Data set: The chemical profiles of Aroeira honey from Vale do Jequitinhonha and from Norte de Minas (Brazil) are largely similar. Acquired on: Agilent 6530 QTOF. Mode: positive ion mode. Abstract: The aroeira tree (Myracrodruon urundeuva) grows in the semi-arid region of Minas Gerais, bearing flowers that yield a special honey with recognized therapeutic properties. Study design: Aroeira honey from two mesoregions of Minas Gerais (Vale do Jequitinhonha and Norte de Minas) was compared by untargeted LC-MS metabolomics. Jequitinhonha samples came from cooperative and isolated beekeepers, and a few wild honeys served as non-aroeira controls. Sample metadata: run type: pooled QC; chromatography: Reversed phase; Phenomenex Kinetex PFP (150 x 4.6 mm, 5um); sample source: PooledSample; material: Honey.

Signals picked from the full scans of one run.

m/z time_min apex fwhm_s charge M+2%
109.028 2.10 3.0e3 9 - -
143.969 2.10 2.3e3 5 - -
166.896 2.10 1.5e3 3 - -
102.972 2.10 1.2e3 5 - -
162.904 2.10 1.1e3 4 - -
178.882 2.10 1.1e3 8 - -
168.958 2.10 1.0e3 6 - -
166.959 2.11 4.6e3 5 - -
172.872 2.11 3.3e3 5 - -
122.951 2.11 2.0e3 4 - -
154.907 2.11 1.3e3 4 - -
234.873 2.11 1.1e3 4 - -
116.931 2.12 1.3e3 13 - -
103.943 2.12 1.1e3 5 - -
109.944 2.14 2.7e3 3 - -
122.097 2.14 2.5e3 3 - -
297.238 2.14 1.5e3 8 - -
122.055 2.14 1.4e3 6 - -
122.967 2.15 2.5e3 6 - -
140.956 2.15 2.4e3 6 - -
297.242 2.15 1.3e3 4 - -
151.030 2.15 1.0e3 4 - -
113.059 2.16 1.3e3 2 - -
234.151 2.16 1.3e3 7 - -
111.046 2.16 1.2e3 5 - -
129.052 2.16 1.1e3 5 - -
175.918 2.16 1.1e3 2 - -
207.031 2.16 1.0e3 7 - -
381.144 2.16 3.4e3 7 1 -
240.942 2.17 2.7e3 62 - -
152.979 2.17 1.3e3 7 - -
203.052 2.18 1.9e3 5 - -
118.087 2.19 1.8e3 5 - -
127.039 2.19 1.0e3 5 - -
138.964 2.20 3.2e3 5 - -
100.932 2.20 2.3e3 28 - -
274.141 2.21 2.4e3 5 - -
238.118 2.21 1.1e3 4 - -
409.272 2.21 3.6e3 7 - -
318.121 2.21 1.1e3 3 - -
130.007 2.21 1.1e3 3 - -
579.363 2.21 1.1e3 3 - -
457.272 2.22 2.4e3 6 - -
369.276 2.22 1.5e3 7 - -
116.891 2.22 1.2e3 5 - -
320.869 2.23 1.9e3 3 - -
264.845 2.24 4.8e3 3 - -
124.923 2.24 3.7e3 3 - -
336.844 2.24 3.3e3 3 - -
266.842 2.24 3.1e3 4 - -
190.912 2.24 2.7e3 3 - -
258.899 2.24 2.5e3 4 - -
276.872 2.24 2.2e3 4 - -
432.767 2.24 1.7e3 3 - -
426.823 2.24 1.6e3 2 - -
518.725 2.24 1.1e3 2 - -
280.819 2.25 4.5e3 3 - -
212.851 2.25 4.2e3 4 - -
208.884 2.25 2.8e3 3 - -
282.817 2.25 2.7e3 3 - -
458.772 2.25 2.0e3 2 - -
526.760 2.25 1.8e3 2 - -
442.798 2.25 1.7e3 4 - -
542.731 2.25 1.6e3 2 - -
196.878 2.26 1.1e3 5 - -
430.245 2.27 4.2e3 7 - -
106.065 2.27 3.9e3 5 - -
202.070 2.28 3.5e3 2 - -
144.065 2.28 3.5e3 4 - -
431.242 2.28 2.4e3 7 1 -
122.097 2.28 1.8e3 5 - -
246.097 2.29 3.0e3 3 - -
356.085 2.29 1.9e3 5 - -
244.941 2.29 1.6e3 9 - -
175.118 2.30 1.9e3 4 - -
349.162 2.30 1.2e3 4 - -
542.150 2.30 1.2e3 6 - -
176.092 2.31 4.5e3 3 - -
190.098 2.31 3.0e3 4 - -
340.113 2.31 2.5e3 3 - -
170.083 2.31 2.1e3 8 - -
343.201 2.31 1.3e3 4 - -
189.159 2.31 1.2e3 4 - -
116.976 2.32 4.5e3 7 - -
256.130 2.32 4.0e3 6 1 -
128.951 2.32 2.3e3 6 - -
236.112 2.32 2.0e3 4 - -
161.061 2.32 1.6e3 6 - -
158.082 2.32 1.5e3 6 - -
132.003 2.32 1.2e3 3 - -
100.957 2.32 1.2e3 6 - -
116.932 2.32 1.1e3 4 - -
480.183 2.32 4.8e3 9 - -
312.130 2.32 4.7e3 4 - -
136.932 2.32 4.5e3 5 - -
320.138 2.32 2.6e3 3 - -
294.118 2.32 2.5e3 4 - -
386.166 2.32 2.1e3 6 - -
113.964 2.32 1.9e3 6 - -
368.156 2.32 1.9e3 6 - -
266.124 2.32 1.9e3 3 - -
133.928 2.32 1.7e3 4 - -
166.960 2.32 1.6e3 5 - -
393.296 2.32 1.5e3 7 - -
125.035 2.32 1.4e3 6 - -
122.059 2.32 1.3e3 7 - -
122.966 2.32 1.2e3 9 - -
112.955 2.32 1.1e3 6 - -
413.267 2.33 3.5e3 8 - -
118.920 2.33 3.2e3 5 - -
124.086 2.33 1.9e3 5 - -
120.953 2.33 1.8e3 5 - -
391.285 2.33 1.6e3 8 - -
100.932 2.33 1.6e3 7 - -
254.115 2.33 1.1e3 7 - -
118.087 2.34 2.5e3 6 - -
131.930 2.34 2.3e3 6 - -
148.096 2.34 1.7e3 4 - -
152.981 2.34 1.4e3 6 - -
152.903 2.34 1.1e3 6 - -
138.964 2.35 1.9e3 5 - -
316.995 2.36 3.1e3 4 - -
169.009 2.36 2.9e3 5 - -
251.036 2.36 2.8e3 2 - -
218.103 2.36 2.4e3 8 - -
301.018 2.36 2.3e3 3 - -
452.117 2.36 1.2e3 4 - -
279.038 2.37 3.4e3 3 - -
415.054 2.37 3.3e3 3 - -
280.995 2.37 2.9e3 3 - -
232.130 2.37 2.9e3 4 - -
231.096 2.37 2.2e3 5 - -
110.011 2.37 1.7e3 10 - -
225.036 2.37 1.7e3 3 - -
351.212 2.37 1.4e3 4 - -
150.112 2.37 3.3e3 3 - -
124.992 2.37 2.5e3 8 - -
229.118 2.37 2.4e3 4 - -
314.136 2.37 2.3e3 3 - -
132.102 2.37 1.8e3 4 - -
404.097 2.37 1.8e3 5 - -
266.980 2.37 1.7e3 2 - -
388.123 2.37 1.6e3 5 - -
189.015 2.37 1.4e3 4 - -
399.085 2.37 1.4e3 5 - -
436.143 2.37 1.1e3 3 - -
451.031 2.38 4.6e3 3 - -
265.050 2.38 4.5e3 3 - -
348.129 2.38 4.2e3 5 1 -
190.103 2.38 3.6e3 4 - -
338.146 2.38 3.5e3 6 - -
488.197 2.38 3.1e3 3 - -
274.089 2.38 3.0e3 4 - -
497.056 2.38 3.0e3 4 - -
291.121 2.38 2.8e3 5 - -
111.055 2.38 2.5e3 5 - -
332.965 2.38 2.2e3 4 - -
453.028 2.38 2.1e3 3 - -
398.164 2.38 2.0e3 4 - -
199.033 2.38 1.9e3 3 - -
126.949 2.38 1.9e3 8 - -
150.114 2.38 1.8e3 5 - -
468.175 2.38 1.5e3 5 - -
462.170 2.38 1.5e3 8 - -
130.992 2.38 1.3e3 2 - -
526.173 2.38 1.2e3 7 - -
230.103 2.38 1.2e3 7 - -
297.010 2.38 1.1e3 2 - -
524.136 2.38 1.1e3 4 - -
160.096 2.38 1.1e3 4 - -
216.980 2.39 4.7e3 4 - -
363.177 2.39 4.2e3 4 - -
325.072 2.39 3.9e3 3 - -
174.076 2.39 3.7e3 4 - -
414.161 2.39 3.6e3 4 - -
187.018 2.39 3.5e3 4 - -
337.172 2.39 3.3e3 7 1 -
252.140 2.39 2.5e3 3 - -
290.080 2.39 2.5e3 4 - -
508.164 2.39 2.4e3 4 - -
126.947 2.39 2.4e3 5 - -
471.184 2.39 2.3e3 3 - -
440.175 2.39 2.3e3 3 - -
470.187 2.39 2.0e3 3 - -
126.969 2.39 1.9e3 4 - -
412.181 2.39 1.8e3 4 - -
308.169 2.39 1.8e3 6 - -
396.152 2.39 1.8e3 7 - -
410.166 2.39 1.7e3 4 - -
330.118 2.39 1.7e3 4 - -
254.993 2.39 1.6e3 4 - -
140.963 2.39 1.6e3 4 - -
277.049 2.39 1.5e3 3 - -
481.204 2.39 1.3e3 4 - -
597.112 2.39 1.3e3 2 - -
279.161 2.39 1.1e3 4 - -
212.924 2.39 1.1e3 3 - -
250.128 2.40 4.6e3 7 1 -
220.117 2.40 4.3e3 3 - -
161.028 2.40 4.3e3 5 - -
